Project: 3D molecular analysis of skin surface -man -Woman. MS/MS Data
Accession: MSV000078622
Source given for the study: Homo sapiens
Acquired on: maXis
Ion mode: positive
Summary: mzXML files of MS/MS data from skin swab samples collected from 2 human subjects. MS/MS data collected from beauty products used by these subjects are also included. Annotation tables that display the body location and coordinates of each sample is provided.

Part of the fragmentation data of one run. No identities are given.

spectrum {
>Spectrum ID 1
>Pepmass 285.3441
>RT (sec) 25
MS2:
ion at 125.1206, 754
ion at 164.1533, 735
ion at 167.1418, 622
ion at 168.9939, 679
ion at 169.1776, 999
ion at 172.9693, 735
ion at 190.8750, 396
ion at 197.1131, 867
ion at 199.1548, 716
ion at 213.0323, 358
ion at 222.9851, 565
ion at 224.9415, 377
ion at 225.1086, 641
ion at 232.9495, 660
ion at 236.9785, 679
ion at 237.1163, 641
ion at 238.0211, 754
ion at 244.9532, 999
ion at 266.9996, 905
ion at 267.1004, 641
ion at 268.0932, 339
ion at 268.1160, 302
}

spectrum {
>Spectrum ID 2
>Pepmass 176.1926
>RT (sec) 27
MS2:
ion at 99.0642, 290
ion at 110.0928, 374
ion at 112.9547, 191
ion at 117.0083, 282
ion at 118.9642, 305
ion at 120.1100, 747
ion at 123.9150, 236
ion at 128.1072, 282
ion at 129.1155, 793
ion at 131.0015, 290
ion at 137.1223, 397
ion at 138.1205, 999
ion at 141.0882, 336
ion at 141.9569, 404
ion at 146.0389, 328
ion at 147.1286, 420
ion at 150.9397, 297
ion at 152.1374, 526
ion at 158.9699, 389
ion at 159.0742, 320
ion at 169.8174, 229
ion at 174.0229, 290
}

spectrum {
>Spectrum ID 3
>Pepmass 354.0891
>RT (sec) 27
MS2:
ion at 100.0748, 412
ion at 107.9592, 280
ion at 107.9737, 202
ion at 142.1158, 210
ion at 160.0695, 430
ion at 163.0107, 280
ion at 180.0295, 289
ion at 181.9863, 394
ion at 206.0879, 315
ion at 209.0146, 307
ion at 218.1742, 368
ion at 234.9703, 421
ion at 238.0087, 280
ion at 251.0016, 412
ion at 255.9420, 44
ion at 267.0484, 368
ion at 292.1549, 254
ion at 297.0248, 473
ion at 310.0174, 561
ion at 312.0131, 166
ion at 351.2806, 999
ion at 352.2867, 464
}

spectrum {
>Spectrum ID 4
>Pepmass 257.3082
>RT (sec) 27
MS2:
ion at 161.9582, 438
ion at 177.1154, 306
ion at 184.9212, 387
ion at 199.1661, 428
ion at 216.9798, 449
ion at 224.2080, 469
ion at 225.1445, 184
ion at 239.1464, 999
ion at 248.0052, 224
ion at 255.1215, 581
}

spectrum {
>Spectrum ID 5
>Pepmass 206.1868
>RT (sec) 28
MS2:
ion at 106.9939, 459
ion at 119.0012, 396
ion at 123.0196, 432
ion at 123.0726, 261
ion at 128.9826, 261
ion at 135.1144, 351
ion at 143.0924, 333
ion at 151.0229, 468
ion at 170.0065, 432
ion at 171.0643, 513
ion at 179.0511, 405
ion at 186.9548, 999
ion at 187.0024, 306
ion at 187.0378, 153
ion at 188.1296, 414
ion at 204.0479, 270
ion at 204.1417, 486
}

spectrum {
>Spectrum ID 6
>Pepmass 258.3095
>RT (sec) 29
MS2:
ion at 135.1306, 705
ion at 163.1429, 392
ion at 165.0929, 920
ion at 174.9876, 568
ion at 176.9619, 822
ion at 178.8223, 215
ion at 187.9232, 509
ion at 195.1820, 999
ion at 197.0294, 862
ion at 206.1281, 588
ion at 210.1440, 98
ion at 212.0780, 529
ion at 217.0619, 940
ion at 223.0447, 568
ion at 226.9575, 803
ion at 239.1522, 881
ion at 241.1503, 940
ion at 242.1524, 724
ion at 255.9485, 705
ion at 256.0408, 862
}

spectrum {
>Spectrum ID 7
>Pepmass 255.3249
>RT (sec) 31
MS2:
ion at 99.0385, 417
ion at 120.0779, 619
ion at 146.0589, 443
ion at 179.0324, 430
ion at 181.9300, 506
ion at 183.9079, 569
ion at 189.9990, 291
ion at 199.1688, 430
ion at 202.1055, 582
ion at 209.0837, 493
ion at 212.1387, 544
ion at 219.1245, 493
ion at 219.2041, 354
ion at 237.1837, 468
ion at 237.2174, 569
ion at 239.1393, 392
ion at 253.1161, 999
ion at 253.1247, 696
}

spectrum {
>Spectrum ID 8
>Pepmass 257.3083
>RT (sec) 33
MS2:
ion at 133.0799, 557
ion at 144.0007, 903
ion at 144.8951, 999
ion at 154.9828, 865
ion at 169.9991, 192
ion at 181.1500, 730
ion at 197.8961, 576
ion at 203.8718, 788
ion at 204.9556, 442
ion at 209.9882, 653
ion at 219.2072, 653
ion at 222.1511, 653
}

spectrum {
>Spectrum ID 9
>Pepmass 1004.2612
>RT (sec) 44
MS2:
ion at 253.7978, 321
ion at 333.2029, 208
ion at 334.2061, 178
ion at 567.5505, 244
ion at 625.8784, 196
ion at 656.6523, 208
ion at 730.3511, 280
ion at 767.9255, 285
ion at 801.6805, 131
ion at 811.3771, 202
ion at 828.8531, 250
ion at 831.7830, 119
ion at 838.1131, 226
ion at 857.7544, 184
ion at 859.0311, 208
ion at 899.5208, 178
ion at 943.9936, 999
ion at 944.9865, 285
ion at 945.9788, 232
ion at 946.0584, 220
ion at 946.1808, 119
ion at 963.7045, 143
}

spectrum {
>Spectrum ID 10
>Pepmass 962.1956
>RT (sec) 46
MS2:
ion at 383.4351, 80
ion at 461.4719, 241
ion at 465.1208, 115
ion at 478.7625, 121
ion at 569.9233, 201
ion at 599.1163, 241
ion at 614.0035, 172
ion at 702.9630, 184
ion at 720.8271, 166
ion at 730.8622, 75
ion at 772.4482, 270
ion at 822.2902, 178
ion at 844.1031, 253
ion at 871.2570, 149
ion at 877.7471, 218
ion at 922.0085, 207
ion at 959.9636, 999
ion at 960.0541, 201
ion at 960.1316, 92
}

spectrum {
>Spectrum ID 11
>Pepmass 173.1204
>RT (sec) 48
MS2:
ion at 111.1266, 82
ion at 128.9825, 688
ion at 130.0051, 999
ion at 132.0032, 606
ion at 146.9959, 540
ion at 152.9632, 949
ion at 153.9565, 540
ion at 168.1336, 82
ion at 171.0643, 606
}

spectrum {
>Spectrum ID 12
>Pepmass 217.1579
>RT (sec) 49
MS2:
ion at 115.0365, 526
ion at 157.0816, 789
ion at 173.1001, 999
ion at 175.1190, 771
ion at 176.9988, 456
ion at 197.0794, 964
ion at 197.1828, 631
ion at 198.0079, 578
ion at 202.0432, 666
ion at 207.9344, 88
ion at 215.0291, 719
ion at 215.0860, 894
}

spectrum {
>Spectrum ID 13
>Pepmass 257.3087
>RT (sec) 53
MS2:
ion at 97.1075, 411
ion at 101.0585, 388
ion at 121.9736, 459
ion at 124.0745, 529
ion at 135.1213, 388
ion at 147.0031, 435
ion at 195.0568, 529
ion at 197.9100, 541
ion at 200.0910, 529
ion at 208.0234, 482
ion at 213.9190, 999
ion at 215.1985, 506
ion at 216.9856, 318
ion at 223.9131, 435
ion at 225.1445, 435
ion at 226.0051, 659
ion at 227.9296, 423
ion at 235.0439, 517
ion at 236.9387, 588
ion at 237.1255, 329
ion at 238.1132, 376
ion at 240.1470, 435
}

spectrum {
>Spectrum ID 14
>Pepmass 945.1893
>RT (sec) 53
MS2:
ion at 255.8306, 82
ion at 280.1497, 540
ion at 320.2311, 557
ion at 638.3751, 868
ion at 666.1191, 606
ion at 697.4138, 426
ion at 726.9731, 655
ion at 751.7079, 409
ion at 772.3931, 999
ion at 781.9950, 458
ion at 838.8625, 622
ion at 891.5898, 409
ion at 904.8102, 573
ion at 927.0363, 278
ion at 941.9261, 393
}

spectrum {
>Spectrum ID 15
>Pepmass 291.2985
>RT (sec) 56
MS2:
ion at 98.0943, 288
ion at 100.0788, 280
ion at 102.0893, 280
ion at 116.9524, 371
ion at 142.1229, 288
ion at 144.0986, 272
ion at 160.1342, 371
ion at 161.0529, 318
ion at 214.1461, 416
ion at 227.7644, 409
ion at 230.0191, 318
ion at 234.1232, 250
ion at 243.0107, 265
ion at 257.2456, 250
ion at 259.8403, 295
ion at 273.2147, 999
ion at 274.1344, 242
ion at 274.2168, 295
ion at 275.1863, 303
ion at 289.1190, 318
ion at 289.2070, 242
ion at 289.2909, 235
}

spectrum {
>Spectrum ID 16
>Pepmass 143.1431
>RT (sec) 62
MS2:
ion at 102.0330, 376
ion at 107.0865, 408
ion at 125.0628, 569
ion at 125.0917, 999
ion at 125.9678, 623
ion at 128.0713, 290
}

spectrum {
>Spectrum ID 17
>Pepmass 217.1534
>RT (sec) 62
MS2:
ion at 158.0596, 672
ion at 169.9861, 999
ion at 171.9190, 563
ion at 174.9955, 563
ion at 176.9328, 654
ion at 194.9458, 145
ion at 197.0517, 745
}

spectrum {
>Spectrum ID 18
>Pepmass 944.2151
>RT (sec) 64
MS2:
ion at 134.1771, 89
ion at 326.8130, 500
ion at 563.8034, 642
ion at 648.9058, 357
ion at 663.0525, 661
ion at 674.5479, 178
ion at 736.7707, 999
ion at 763.7145, 661
ion at 779.8441, 589
ion at 788.8604, 714
ion at 799.0587, 464
ion at 840.8528, 500
ion at 852.0486, 535
}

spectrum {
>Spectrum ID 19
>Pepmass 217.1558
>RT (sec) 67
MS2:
ion at 111.9799, 770
ion at 115.0366, 642
ion at 130.0083, 457
ion at 163.8247, 257
ion at 176.9302, 485
ion at 184.1266, 542
ion at 187.0323, 471
ion at 193.0011, 699
ion at 198.8910, 514
ion at 200.0601, 542
ion at 204.1617, 999
ion at 215.0643, 585
}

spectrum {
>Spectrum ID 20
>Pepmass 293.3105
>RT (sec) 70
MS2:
ion at 78.0200, 685
ion at 78.0728, 186
ion at 86.0682, 257
ion at 112.9293, 157
ion at 115.9625, 728
ion at 130.9606, 443
ion at 160.1325, 999
ion at 160.1678, 614
ion at 161.1362, 571
ion at 179.8694, 528
ion at 227.9567, 357
ion at 255.2582, 614
ion at 273.0320, 485
ion at 275.2689, 457
ion at 284.0732, 699
ion at 291.1560, 485
ion at 291.1900, 357
}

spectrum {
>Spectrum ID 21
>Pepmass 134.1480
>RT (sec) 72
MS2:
ion at 113.9402, 394
ion at 113.9657, 999
ion at 121.0546, 490
}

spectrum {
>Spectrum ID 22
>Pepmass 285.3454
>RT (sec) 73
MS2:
ion at 117.0922, 767
ion at 121.0282, 821
ion at 136.1246, 678
ion at 149.0972, 874
ion at 149.1361, 838
ion at 153.1231, 696
ion at 164.9803, 803
ion at 187.1737, 678
ion at 194.0014, 928
ion at 197.0795, 821
ion at 199.0705, 928
ion at 213.0119, 767
ion at 224.0411, 999
ion at 227.1071, 714
ion at 229.1417, 749
ion at 231.1581, 803
ion at 241.9603, 821
ion at 245.9724, 892
ion at 247.0471, 856
ion at 248.2620, 892
ion at 262.9832, 785
ion at 283.2587, 678
}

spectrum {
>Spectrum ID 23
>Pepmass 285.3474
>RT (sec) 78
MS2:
ion at 95.0946, 672
ion at 97.0722, 636
ion at 103.0759, 763
ion at 109.0993, 636
ion at 115.0751, 872
ion at 128.9871, 781
ion at 130.9379, 853
ion at 131.1018, 962
ion at 139.1100, 853
ion at 143.9554, 726
ion at 149.1362, 799
ion at 152.0443, 944
ion at 153.1257, 636
ion at 160.9545, 817
ion at 163.9750, 636
ion at 167.0030, 835
ion at 182.1556, 853
ion at 185.9401, 726
ion at 194.0017, 926
ion at 200.9702, 672
ion at 215.0789, 999
ion at 218.0656, 908
}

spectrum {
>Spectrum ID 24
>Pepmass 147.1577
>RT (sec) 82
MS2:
ion at 104.1359, 51
ion at 105.0292, 377
ion at 108.0916, 326
ion at 111.1077, 673
ion at 112.0977, 581
ion at 120.1093, 999
ion at 130.9469, 357
ion at 138.1167, 530
}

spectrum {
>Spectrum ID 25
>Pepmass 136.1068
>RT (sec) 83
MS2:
ion at 134.0848, 401
ion at 134.1178, 999
}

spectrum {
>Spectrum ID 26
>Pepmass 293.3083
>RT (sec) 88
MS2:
ion at 102.8768, 314
ion at 110.0845, 314
ion at 114.9576, 282
ion at 142.1206, 121
ion at 151.1476, 371
ion at 160.1329, 999
ion at 179.0724, 290
ion at 211.1720, 379
ion at 223.8834, 290
ion at 235.9046, 242
ion at 236.9938, 314
ion at 249.0340, 250
ion at 251.0161, 322
ion at 258.8699, 234
ion at 270.8008, 121
ion at 271.8759, 290
ion at 273.2244, 669
ion at 291.0983, 274
ion at 291.2069, 234
}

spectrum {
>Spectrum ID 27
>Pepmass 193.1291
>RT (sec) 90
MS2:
ion at 102.9475, 555
ion at 106.0267, 333
ion at 116.9567, 488
ion at 148.9856, 333
ion at 149.9660, 555
ion at 150.9593, 366
ion at 161.0075, 577
ion at 165.0264, 688
ion at 169.9653, 466
ion at 174.9907, 999
ion at 178.9606, 433
}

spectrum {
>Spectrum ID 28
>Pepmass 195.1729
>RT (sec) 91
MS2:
ion at 100.9906, 442
ion at 102.9475, 337
ion at 107.0701, 484
ion at 131.9850, 284
ion at 133.0831, 547
ion at 133.1006, 484
ion at 136.0759, 400
ion at 141.9689, 358
ion at 148.9711, 452
ion at 151.0975, 410
ion at 153.0322, 337
ion at 153.9936, 379
ion at 154.9680, 610
ion at 170.9733, 452
ion at 172.9746, 410
ion at 173.1186, 568
ion at 174.9745, 452
ion at 176.9514, 410
ion at 177.0078, 631
ion at 177.9480, 379
ion at 178.9846, 463
ion at 192.9775, 999
}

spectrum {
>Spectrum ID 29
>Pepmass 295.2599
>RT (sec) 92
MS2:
ion at 102.0933, 339
ion at 140.9772, 245
ion at 152.9854, 276
ion at 157.0332, 258
ion at 160.1301, 283
ion at 161.1439, 226
ion at 169.1647, 195
ion at 200.0207, 232
ion at 204.0195, 283
ion at 210.8975, 232
ion at 211.9535, 276
ion at 211.9969, 251
ion at 214.0006, 214
ion at 214.9872, 396
ion at 217.8923, 258
ion at 255.0008, 308
ion at 257.2362, 239
ion at 257.2617, 207
ion at 273.0616, 214
ion at 275.2591, 245
ion at 293.0970, 258
ion at 293.2450, 999
}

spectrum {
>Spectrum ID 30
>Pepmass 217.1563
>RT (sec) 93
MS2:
ion at 125.9902, 699
ion at 138.9529, 779
ion at 151.9658, 779
ion at 157.0057, 999
ion at 173.0741, 759
}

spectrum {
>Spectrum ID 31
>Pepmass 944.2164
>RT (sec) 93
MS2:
ion at 211.2212, 999
ion at 285.7290, 588
ion at 334.7122, 333
ion at 356.2826, 607
ion at 383.1121, 686
ion at 585.1917, 392
ion at 599.8727, 549
ion at 658.0048, 568
ion at 659.9048, 647
ion at 706.9045, 843
ion at 738.9484, 529
ion at 761.6863, 529
ion at 766.8459, 804
ion at 788.3681, 960
ion at 838.5056, 490
ion at 847.9698, 470
ion at 854.9312, 529
ion at 856.7765, 843
ion at 864.9204, 568
ion at 881.0048, 804
ion at 931.1792, 568
ion at 940.2908, 451
}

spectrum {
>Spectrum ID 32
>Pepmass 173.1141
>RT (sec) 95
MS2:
ion at 131.0016, 999
ion at 142.9901, 910
ion at 153.9837, 866
ion at 154.0331, 799
}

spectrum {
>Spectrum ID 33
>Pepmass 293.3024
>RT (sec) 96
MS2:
ion at 102.0893, 180
ion at 116.0054, 175
ion at 120.8468, 185
ion at 123.8420, 180
ion at 140.1095, 284
ion at 158.9188, 208
ion at 160.1317, 999
ion at 182.0805, 170
ion at 195.1265, 24
ion at 203.0544, 185
ion at 207.0633, 156
ion at 210.1267, 123
ion at 219.0953, 137
ion at 273.1932, 170
ion at 277.1175, 170
ion at 288.0039, 95
ion at 290.9152, 76
ion at 291.0856, 109
}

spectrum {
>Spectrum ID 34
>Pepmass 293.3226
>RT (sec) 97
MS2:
ion at 115.9818, 489
ion at 123.0483, 387
ion at 135.0034, 387
ion at 139.0406, 999
ion at 142.1182, 316
ion at 151.0424, 408
ion at 160.1292, 683
ion at 189.0842, 469
ion at 196.0447, 367
ion at 209.8931, 530
ion at 212.0838, 397
ion at 222.0473, 397
ion at 231.0070, 336
ion at 233.1440, 418
ion at 234.1111, 448
ion at 250.9626, 438
ion at 273.2194, 265
ion at 277.0214, 336
ion at 291.0884, 448
ion at 291.2375, 438
}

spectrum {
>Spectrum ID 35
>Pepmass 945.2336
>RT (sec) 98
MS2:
ion at 307.1470, 701
ion at 311.0580, 766
ion at 509.8896, 659
ion at 514.7852, 659
ion at 608.8329, 766
ion at 609.7612, 872
ion at 647.0565, 659
ion at 659.8536, 701
ion at 694.8626, 446
ion at 730.3033, 616
ion at 731.3683, 276
ion at 735.1993, 404
ion at 745.6378, 616
ion at 793.1519, 701
ion at 837.3248, 999
ion at 847.9929, 680
ion at 856.0135, 616
ion at 865.6401, 425
}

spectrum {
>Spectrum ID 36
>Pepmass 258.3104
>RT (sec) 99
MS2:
ion at 111.9546, 105
ion at 163.0844, 823
ion at 176.0499, 806
ion at 184.0024, 701
ion at 186.1734, 666
ion at 215.2014, 753
ion at 226.0470, 666
ion at 235.9963, 999
ion at 240.0884, 595
ion at 251.0870, 88
}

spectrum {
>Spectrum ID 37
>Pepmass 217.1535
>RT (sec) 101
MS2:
ion at 87.0624, 722
ion at 95.0131, 614
ion at 100.9886, 307
ion at 151.0424, 614
ion at 153.8899, 538
ion at 154.9878, 476
ion at 158.9163, 538
ion at 176.9345, 707
ion at 177.0043, 584
ion at 178.0116, 799
ion at 179.0644, 737
ion at 193.0225, 999
ion at 195.0652, 138
ion at 215.1606, 614
}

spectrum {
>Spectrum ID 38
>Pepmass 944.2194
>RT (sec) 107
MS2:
ion at 311.2160, 113
ion at 385.0852, 660
ion at 554.3607, 433
ion at 666.9824, 565
ion at 733.5332, 415
ion at 774.9670, 94
ion at 810.2504, 528
ion at 824.2203, 433
ion at 826.5698, 151
ion at 857.7610, 999
ion at 900.9484, 528
}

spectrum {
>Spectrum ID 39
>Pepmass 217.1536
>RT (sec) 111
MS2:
ion at 92.8955, 931
ion at 123.9925, 982
ion at 144.0801, 525
ion at 145.0891, 644
ion at 158.0895, 644
ion at 161.1362, 593
ion at 174.0124, 762
ion at 174.9980, 881
ion at 176.9301, 678
ion at 177.0121, 965
ion at 178.9818, 931
ion at 181.0829, 627
ion at 192.0120, 627
ion at 200.1275, 728
ion at 201.1139, 711
ion at 204.0223, 948
ion at 211.0505, 999
ion at 215.1226, 644
}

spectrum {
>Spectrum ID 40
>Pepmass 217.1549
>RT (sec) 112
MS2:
ion at 91.0503, 434
ion at 100.9906, 294
ion at 127.0734, 248
ion at 144.0821, 999
ion at 155.9827, 387
ion at 162.0595, 310
ion at 173.8157, 263
ion at 174.9915, 271
ion at 182.1073, 341
ion at 182.9756, 225
ion at 183.1021, 232
ion at 192.0011, 325
ion at 193.9992, 248
ion at 197.1495, 325
ion at 198.9752, 395
ion at 199.9250, 271
ion at 199.9672, 325
ion at 205.0240, 348
ion at 212.2519, 333
ion at 215.0235, 418
ion at 215.0556, 263
ion at 215.0875, 434
}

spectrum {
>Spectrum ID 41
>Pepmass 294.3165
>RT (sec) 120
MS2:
ion at 139.0396, 147
ion at 149.0293, 201
ion at 158.9689, 176
ion at 160.1317, 999
ion at 161.0150, 215
ion at 161.1323, 225
ion at 163.1454, 206
ion at 166.0580, 157
ion at 166.0862, 225
ion at 196.1672, 225
ion at 207.0011, 147
ion at 207.0231, 186
ion at 208.0665, 166
ion at 209.9478, 147
ion at 232.9070, 171
ion at 235.0619, 289
ion at 235.0924, 235
ion at 236.9846, 201
ion at 249.0371, 215
ion at 262.8156, 255
ion at 267.0322, 147
ion at 274.2267, 201
}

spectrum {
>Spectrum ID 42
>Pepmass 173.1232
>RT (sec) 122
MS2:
ion at 113.0224, 782
ion at 129.1159, 760
ion at 131.0016, 999
ion at 145.0628, 739
ion at 156.9608, 934
ion at 157.9995, 977
ion at 158.0546, 152
}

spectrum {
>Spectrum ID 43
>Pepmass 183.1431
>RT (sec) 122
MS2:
ion at 97.9663, 227
ion at 97.9839, 193
ion at 113.9614, 261
ion at 115.9689, 250
ion at 125.0628, 216
ion at 133.1625, 148
ion at 141.9581, 999
ion at 142.0305, 102
ion at 142.9615, 199
ion at 142.9806, 68
ion at 159.9670, 477
ion at 160.9671, 227
ion at 164.0336, 227
ion at 165.0903, 261
ion at 166.0965, 204
ion at 167.0698, 301
ion at 179.0458, 182
ion at 181.1740, 250
}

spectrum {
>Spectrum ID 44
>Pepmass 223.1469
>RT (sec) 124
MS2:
ion at 93.0700, 725
ion at 120.0822, 838
ion at 139.9630, 500
ion at 141.0904, 500
ion at 141.9591, 999
ion at 156.9730, 645
ion at 161.9807, 467
ion at 178.0007, 789
ion at 179.9893, 564
ion at 180.8846, 483
ion at 181.9915, 742
ion at 183.0964, 838
ion at 183.9698, 564
ion at 187.9256, 677
ion at 187.9611, 629
}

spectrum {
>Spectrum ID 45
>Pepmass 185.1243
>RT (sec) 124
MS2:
ion at 110.9399, 154
ion at 113.9634, 336
ion at 125.0626, 327
ion at 125.9855, 354
ion at 128.0418, 145
ion at 131.1381, 245
ion at 132.9626, 445
ion at 137.0919, 472
ion at 141.9579, 999
ion at 142.9566, 272
ion at 146.9933, 490
ion at 155.0346, 536
ion at 156.1415, 336
ion at 164.9776, 381
ion at 165.0900, 318
ion at 166.0860, 390
ion at 167.1004, 445
ion at 170.1597, 363
ion at 183.1045, 336
}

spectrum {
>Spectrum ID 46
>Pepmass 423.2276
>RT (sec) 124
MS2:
ion at 139.0370, 307
ion at 194.9760, 314
ion at 201.8593, 271
ion at 216.9795, 243
ion at 283.0375, 307
ion at 291.0796, 999
ion at 328.8512, 228
ion at 337.1806, 264
ion at 339.1987, 271
ion at 341.1969, 214
ion at 342.9965, 214
ion at 344.0033, 121
ion at 346.2655, 307
ion at 357.1985, 264
ion at 362.8885, 264
ion at 365.1321, 214
ion at 375.2154, 271
ion at 380.2387, 264
ion at 383.0179, 335
ion at 385.2291, 271
ion at 403.0353, 178
ion at 416.1911, 207
}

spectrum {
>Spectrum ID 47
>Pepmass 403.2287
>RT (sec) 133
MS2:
ion at 122.8631, 550
ion at 178.9394, 357
ion at 199.2195, 469
ion at 252.9556, 347
ion at 261.0511, 255
ion at 269.2969, 184
ion at 309.0296, 469
ion at 331.1942, 255
ion at 343.1101, 999
ion at 344.0408, 520
ion at 345.9922, 387
ion at 357.2673, 367
ion at 358.9768, 347
ion at 365.2203, 500
ion at 401.1728, 377
ion at 401.2366, 316
}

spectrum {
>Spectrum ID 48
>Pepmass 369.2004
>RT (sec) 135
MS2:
ion at 115.0452, 426
ion at 145.1227, 688
ion at 167.0724, 573
ion at 196.0475, 622
ion at 219.0687, 622
ion at 237.0276, 639
ion at 244.0324, 409
ion at 247.2381, 688
ion at 257.8652, 524
ion at 266.8502, 98
ion at 300.9264, 524
ion at 304.0930, 671
ion at 309.1344, 770
ion at 312.2031, 377
ion at 325.2032, 409
ion at 327.8351, 295
ion at 329.7039, 131
ion at 343.8784, 721
ion at 367.1429, 540
ion at 367.1734, 999
}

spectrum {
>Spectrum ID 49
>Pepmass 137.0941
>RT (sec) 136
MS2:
ion at 111.0425, 999
ion at 113.9657, 977
}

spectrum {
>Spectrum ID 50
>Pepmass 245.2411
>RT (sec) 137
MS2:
ion at 109.0973, 433
ion at 119.9974, 566
ion at 127.0847, 355
ion at 146.0735, 411
ion at 152.8452, 400
ion at 183.0995, 611
ion at 190.9934, 244
ion at 197.1244, 466
ion at 197.9886, 577
ion at 198.9725, 655
ion at 223.1220, 588
ion at 223.1428, 566
ion at 224.0264, 111
ion at 225.7690, 133
ion at 228.9643, 555
ion at 229.7497, 155
ion at 243.1280, 999
}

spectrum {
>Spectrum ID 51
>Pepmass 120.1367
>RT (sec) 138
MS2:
ion at 94.0652, 444
ion at 102.0150, 617
ion at 118.0840, 999
}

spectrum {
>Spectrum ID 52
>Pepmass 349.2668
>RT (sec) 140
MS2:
ion at 81.9183, 320
ion at 95.0461, 328
ion at 125.0584, 504
ion at 127.0376, 313
ion at 135.1168, 412
ion at 151.0401, 267
ion at 153.0537, 366
ion at 154.0621, 336
ion at 181.0483, 343
ion at 185.0808, 999
ion at 186.0821, 450
ion at 190.8669, 252
ion at 205.9254, 435
ion at 237.0798, 320
ion at 247.0975, 282
ion at 255.0771, 305
ion at 269.1125, 320
ion at 272.8546, 336
ion at 275.1172, 427
ion at 311.1319, 389
ion at 312.1346, 313
ion at 320.1281, 305
}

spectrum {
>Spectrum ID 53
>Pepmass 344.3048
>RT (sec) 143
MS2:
ion at 121.0743, 305
ion at 133.0859, 322
ion at 153.0913, 421
ion at 177.1076, 388
ion at 179.0033, 272
ion at 181.0509, 454
ion at 182.9568, 388
ion at 183.8703, 314
ion at 185.0837, 297
ion at 187.1059, 305
ion at 201.1169, 322
ion at 215.1082, 413
ion at 223.0715, 388
ion at 239.1553, 305
ion at 252.8923, 438
ion at 277.1540, 479
ion at 307.1018, 305
ion at 309.1979, 363
ion at 311.1494, 330
ion at 326.3741, 322
ion at 327.1976, 999
ion at 332.2197, 297
}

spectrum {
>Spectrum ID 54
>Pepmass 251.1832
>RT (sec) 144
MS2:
ion at 144.0223, 666
ion at 168.0203, 530
ion at 168.1622, 651
ion at 170.0147, 742
ion at 171.0306, 409
ion at 190.9946, 697
ion at 192.9784, 545
ion at 193.0807, 591
ion at 195.0598, 757
ion at 195.0959, 636
ion at 209.9768, 409
ion at 212.9773, 606
ion at 218.0187, 999
ion at 221.0316, 515
ion at 222.8635, 469
ion at 223.0745, 742
ion at 229.0727, 545
ion at 230.0314, 621
ion at 232.0729, 757
ion at 232.9649, 848
ion at 238.0305, 606
ion at 249.1044, 682
}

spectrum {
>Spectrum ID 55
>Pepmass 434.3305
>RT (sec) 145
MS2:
ion at 137.0619, 717
ion at 231.9941, 717
ion at 232.2851, 304
ion at 249.0750, 891
ion at 293.0602, 847
ion at 304.0897, 760
ion at 319.1001, 782
ion at 340.2060, 652
ion at 341.2271, 847
ion at 353.3854, 521
ion at 371.2032, 630
ion at 373.9300, 977
ion at 388.9449, 543
ion at 392.0039, 999
ion at 398.1736, 847
ion at 404.9518, 673
ion at 419.1361, 934
ion at 424.6534, 695
ion at 428.1705, 282
ion at 431.3012, 608
}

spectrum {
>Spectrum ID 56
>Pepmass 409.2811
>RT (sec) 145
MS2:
ion at 125.0561, 728
ion at 132.9835, 846
ion at 151.0986, 897
ion at 218.1096, 626
ion at 249.9958, 677
ion at 276.2767, 660
ion at 278.1418, 982
ion at 282.1949, 745
ion at 298.9346, 880
ion at 298.9724, 660
ion at 301.0679, 677
ion at 323.2290, 575
ion at 331.9331, 711
ion at 333.7663, 965
ion at 344.0812, 999
ion at 367.0361, 542
ion at 367.9477, 626
ion at 371.0266, 592
ion at 373.0414, 559
ion at 396.4322, 575
ion at 407.1246, 575
ion at 409.2794, 575
}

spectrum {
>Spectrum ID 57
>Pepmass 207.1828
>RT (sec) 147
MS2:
ion at 125.9811, 586
ion at 143.1256, 637
ion at 169.1283, 740
ion at 181.0829, 620
ion at 186.9234, 448
ion at 188.1004, 775
ion at 193.0456, 999
ion at 194.0909, 758
ion at 205.0837, 758
ion at 205.1663, 689
ion at 205.1891, 155
}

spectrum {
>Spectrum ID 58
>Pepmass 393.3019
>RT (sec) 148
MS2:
ion at 123.0417, 568
ion at 149.0233, 999
ion at 173.0767, 519
ion at 178.9793, 421
ion at 186.9970, 441
ion at 199.8772, 578
ion at 202.1028, 431
ion at 209.0723, 421
ion at 211.0651, 382
ion at 237.0276, 402
ion at 248.1087, 392
ion at 267.1526, 451
ion at 283.1455, 411
ion at 298.0684, 558
ion at 325.0167, 411
ion at 335.0873, 411
ion at 347.1034, 548
ion at 365.8821, 548
ion at 367.2383, 392
ion at 383.0069, 431
ion at 384.0824, 451
ion at 391.2123, 451
}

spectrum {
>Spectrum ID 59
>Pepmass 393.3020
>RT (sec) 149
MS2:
ion at 109.0660, 701
ion at 128.9599, 649
ion at 150.0463, 859
ion at 161.0655, 789
ion at 166.1324, 824
ion at 198.8938, 596
ion at 215.1401, 649
ion at 221.2533, 789
ion at 265.1205, 982
ion at 265.1821, 754
ion at 311.1702, 683
ion at 317.1338, 719
ion at 328.1304, 807
ion at 329.1765, 789
ion at 338.1829, 614
ion at 343.1739, 999
ion at 357.0903, 666
ion at 358.1439, 683
ion at 370.2068, 649
ion at 373.0914, 649
ion at 376.9909, 683
ion at 378.4527, 824
}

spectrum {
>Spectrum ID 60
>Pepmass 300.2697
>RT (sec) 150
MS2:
ion at 166.1350, 832
ion at 171.1033, 699
ion at 181.0508, 699
ion at 188.0350, 666
ion at 198.0024, 666
ion at 202.1084, 649
ion at 212.1040, 599
ion at 216.1156, 682
ion at 228.0558, 716
ion at 230.1700, 632
ion at 239.2321, 732
ion at 241.1934, 616
ion at 249.0622, 766
ion at 257.2448, 666
ion at 260.0648, 782
ion at 275.2458, 766
ion at 279.8034, 982
ion at 280.7795, 999
ion at 281.2431, 632
ion at 284.0799, 682
ion at 286.1259, 682
ion at 290.1553, 999
}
